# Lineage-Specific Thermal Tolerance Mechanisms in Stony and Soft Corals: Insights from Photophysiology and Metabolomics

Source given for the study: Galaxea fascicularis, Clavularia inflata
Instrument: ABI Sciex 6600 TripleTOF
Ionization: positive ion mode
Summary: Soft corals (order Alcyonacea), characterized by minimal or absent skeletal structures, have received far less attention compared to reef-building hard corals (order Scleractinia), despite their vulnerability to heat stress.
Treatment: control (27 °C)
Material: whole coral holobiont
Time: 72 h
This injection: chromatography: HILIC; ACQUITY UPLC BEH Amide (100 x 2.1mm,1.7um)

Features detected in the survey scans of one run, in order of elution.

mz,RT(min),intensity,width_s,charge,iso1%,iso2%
249.051,0.65,8.3e6,3,-,-,-
419.166,0.65,8.2e6,5,-,-,-
512.188,0.65,8.1e6,3,-,-,-
167.045,0.65,7.8e6,3,-,-,-
205.122,0.65,7.2e6,5,-,-,-
387.139,0.65,6.7e6,5,-,-,-
263.103,0.65,6.4e6,8,-,-,-
122.024,0.65,6.2e6,5,-,-,-
421.309,0.65,6.1e6,3,-,-,-
434.321,0.65,5.3e6,3,-,-,-
185.133,0.65,5.1e6,8,-,-,-
370.161,0.65,4.8e6,5,-,-,-
528.258,0.65,4.7e6,3,-,-,-
171.117,0.65,4.4e6,4,-,-,-
455.316,0.65,4.3e6,4,-,-,-
424.317,0.67,1.4e7,3,-,-,-
155.010,0.67,1.2e7,3,-,-,-
522.375,0.67,1.2e7,2,-,-,-
544.387,0.67,1.1e7,2,-,-,-
505.341,0.67,1.1e7,3,-,-,-
126.055,0.67,1.1e7,3,-,-,-
500.361,0.67,1.0e7,3,-,-,-
478.348,0.67,9.9e6,3,-,-,-
285.221,0.67,8.6e6,4,-,-,-
590.427,0.67,8.4e6,3,-,-,-
456.334,0.67,8.0e6,3,-,-,-
806.583,0.67,7.9e6,3,-,-,-
394.161,0.67,6.7e6,6,-,-,-
239.103,0.67,6.1e6,3,-,-,-
379.261,0.67,5.9e6,2,-,-,-
91.054,0.67,5.6e6,10,-,-,-
259.206,0.67,5.2e6,2,-,-,-
195.076,0.67,4.9e6,7,-,-,-
169.101,0.67,4.8e6,3,-,-,-
118.065,0.67,4.4e6,10,-,-,-
385.125,0.68,8.8e6,4,-,-,-
566.401,0.68,6.1e6,3,2,82,-
225.087,0.68,6.0e6,3,-,-,-
588.413,0.68,5.8e6,3,-,-,-
179.045,0.68,5.5e6,3,-,-,-
488.214,0.68,5.3e6,3,-,-,-
529.203,0.68,4.7e6,3,-,-,-
410.233,0.69,9.8e6,8,1,29,-
674.267,0.69,7.2e6,9,-,-,-
73.919,0.69,5.5e6,9,-,-,-
812.332,0.69,5.2e6,9,-,-,-
660.252,0.69,5.0e6,7,-,-,-
682.294,0.69,4.9e6,8,-,-,-
299.124,0.69,4.1e6,9,-,-,-
649.271,0.69,3.7e6,9,-,-,-
765.282,0.69,3.5e6,12,-,-,-
199.060,0.69,3.2e6,7,-,-,-
584.247,0.69,2.7e6,9,-,-,-
572.504,0.70,8.7e6,6,1,40,-
428.243,0.70,5.6e6,8,-,-,-
674.365,0.70,5.6e6,8,1,39,-
75.476,0.70,5.0e6,9,-,-,-
505.291,0.70,4.8e6,7,-,-,-
825.340,0.70,4.5e6,8,-,-,-
936.372,0.70,4.4e6,7,1,54,-
451.169,0.70,4.2e6,7,-,-,-
321.156,0.70,4.2e6,9,-,-,-
535.281,0.70,3.6e6,5,-,-,-
922.356,0.70,3.1e6,12,-,-,-
412.249,0.70,2.8e6,7,-,-,-
703.223,0.71,8.3e6,14,1,45,-
576.216,0.71,8.1e6,11,1,32,-
356.352,0.71,7.7e6,5,-,-,-
734.557,0.71,5.8e6,6,1,65,-
720.541,0.71,5.4e6,8,1,45,-
310.238,0.71,4.2e6,15,-,-,-
700.292,0.71,3.8e6,8,-,-,-
554.494,0.71,3.2e6,5,-,-,-
915.362,0.71,2.8e6,9,-,-,-
581.323,0.71,2.7e6,5,-,-,-
799.315,0.71,2.3e6,5,-,-,-
799.413,0.71,2.3e6,4,-,-,-
280.263,0.71,2.1e6,8,-,-,-
563.205,0.72,4.4e6,10,-,-,-
501.296,0.72,2.0e6,8,-,-,-
219.175,0.72,1.6e6,6,-,-,-
145.061,0.73,1.0e7,3,-,-,-
717.238,0.73,8.3e6,14,1,38,17
193.024,0.73,8.1e6,5,-,-,-
113.035,0.73,5.2e6,3,-,-,-
558.488,0.73,4.7e6,7,-,-,-
363.228,0.73,3.7e6,3,-,-,-
709.294,0.73,3.4e6,9,-,-,-
510.208,0.73,3.3e6,8,-,-,-
111.055,0.73,3.2e6,9,-,-,-
737.289,0.74,3.9e6,4,-,-,-
425.175,0.74,2.3e6,7,-,-,-
723.273,0.75,5.3e6,5,-,-,-
374.363,0.75,3.5e6,5,-,-,-
190.109,0.75,1.7e6,6,-,-,-
303.119,0.76,1.2e7,5,-,-,-
587.456,0.76,8.5e6,5,-,-,-
294.243,0.76,7.8e6,51,1,21,-
433.181,0.76,5.1e6,13,-,-,-
300.290,0.76,4.4e6,4,-,-,-
681.260,0.76,3.0e6,4,-,-,-
385.161,0.76,2.6e6,5,-,-,-
257.077,0.78,7.6e6,4,-,-,-
400.415,0.78,3.7e6,7,-,-,-
572.438,0.78,3.1e6,3,-,-,-
409.331,0.78,2.8e6,4,-,-,-
273.108,0.78,2.1e6,7,-,-,-
112.062,0.78,1.7e6,5,-,-,-
225.051,0.78,1.6e6,3,-,-,-
612.240,0.79,6.1e6,4,-,-,-
608.257,0.79,5.1e6,4,-,-,-
284.124,0.79,2.4e6,3,-,-,-
174.078,0.79,1.9e6,7,-,-,-
188.093,0.79,1.9e6,3,-,-,-
100.112,0.79,1.4e6,5,-,-,-
394.161,0.80,1.4e7,4,-,-,-
598.224,0.80,6.1e6,7,1,44,-
405.150,0.80,4.6e6,4,-,-,-
644.495,0.80,4.6e6,4,-,-,-
346.332,0.80,4.1e6,6,-,-,-
386.399,0.81,8.8e6,5,1,27,-
378.167,0.81,4.3e6,7,-,-,-
599.369,0.81,2.5e6,5,-,-,-
370.368,0.81,2.4e6,3,-,-,-
772.533,0.81,2.2e6,3,-,-,-
616.464,0.82,5.1e6,3,-,-,-
819.501,0.82,4.1e6,5,-,-,-
617.460,0.82,2.8e6,3,-,-,-
688.521,0.83,8.1e6,3,-,-,-
538.374,0.83,8.0e6,3,-,-,-
494.384,0.83,8.0e6,4,-,-,-
817.486,0.83,4.8e6,5,1,53,-
438.358,0.83,4.6e6,6,-,-,-
495.388,0.83,4.5e6,3,-,-,-
679.460,0.83,3.1e6,3,-,-,-
175.148,0.83,2.5e6,4,-,-,-
145.101,0.83,1.7e6,5,-,-,-
213.164,0.83,1.6e6,3,-,-,-
107.060,0.83,1.6e6,11,-,-,-
737.336,0.83,1.5e6,3,-,-,-
611.467,0.84,1.5e7,3,1,37,-
791.471,0.84,8.7e6,3,1,40,-
337.274,0.84,7.8e6,3,-,-,-
257.190,0.84,7.4e6,3,-,-,-
660.490,0.84,7.2e6,2,1,38,-
328.150,0.84,6.9e6,3,-,-,-
319.227,0.84,6.7e6,5,-,-,-
259.206,0.84,6.5e6,4,-,-,-
793.485,0.84,6.3e6,3,-,-,-
589.425,0.84,5.2e6,3,-,-,-
241.195,0.84,4.9e6,4,-,-,-
239.179,0.84,4.3e6,3,-,-,-
613.483,0.84,4.3e6,3,-,-,-
137.060,0.84,2.7e6,7,-,-,-
215.179,0.84,2.2e6,3,-,-,-
305.211,0.85,1.4e7,3,-,-,-
732.546,0.85,9.7e6,3,-,-,-
301.216,0.85,9.3e6,5,1,23,-
313.274,0.85,5.3e6,3,-,-,-
409.331,0.85,4.0e6,5,-,-,-
166.134,0.85,1.9e6,7,-,-,-
501.173,0.85,1.7e6,3,-,-,-
399.140,0.86,1.3e7,3,-,-,-
704.516,0.86,7.2e6,3,-,-,-
160.097,0.86,4.7e6,5,-,-,-
277.216,0.86,3.6e6,3,-,-,-
363.228,0.86,3.5e6,5,-,-,-
357.129,0.86,2.4e6,5,-,-,-
183.117,0.86,1.8e6,12,-,-,-
175.112,0.86,1.2e6,6,-,-,-
333.166,0.87,9.1e6,3,-,-,-
284.088,0.87,5.3e6,3,-,-,-
375.290,0.87,5.0e6,5,-,-,-
357.279,0.87,2.6e6,5,-,-,-
193.061,0.87,2.1e6,5,-,-,-
405.277,0.88,1.4e7,5,1,23,-
359.295,0.88,1.0e7,5,1,31,-
155.010,0.88,7.5e6,6,-,-,-
98.984,0.88,7.1e6,5,-,-,-
422.303,0.88,5.7e6,5,-,-,-
776.573,0.88,5.4e6,3,-,-,-
469.194,0.88,4.8e6,7,-,-,-
331.300,0.88,3.0e6,3,-,-,-
349.310,0.88,2.5e6,6,-,-,-
279.232,0.88,2.4e6,4,-,-,-
307.227,0.88,2.4e6,5,-,-,-
268.300,0.88,2.3e6,4,-,-,-
417.298,0.88,2.0e6,3,-,-,-
427.259,0.88,2.0e6,3,-,-,-
314.134,0.88,1.9e6,3,-,-,-
295.092,0.88,1.7e6,7,-,-,-
487.157,0.88,1.4e6,8,-,-,-
393.300,0.90,8.5e6,5,1,26,-
397.295,0.90,5.7e6,4,-,-,-
254.129,0.90,2.9e6,12,-,-,-
615.405,0.90,2.6e6,7,-,-,-
597.393,0.90,2.3e6,3,-,-,-
633.416,0.90,1.5e6,3,-,-,-
386.128,0.90,1.5e6,4,-,-,-
355.263,0.90,1.5e6,7,-,-,-
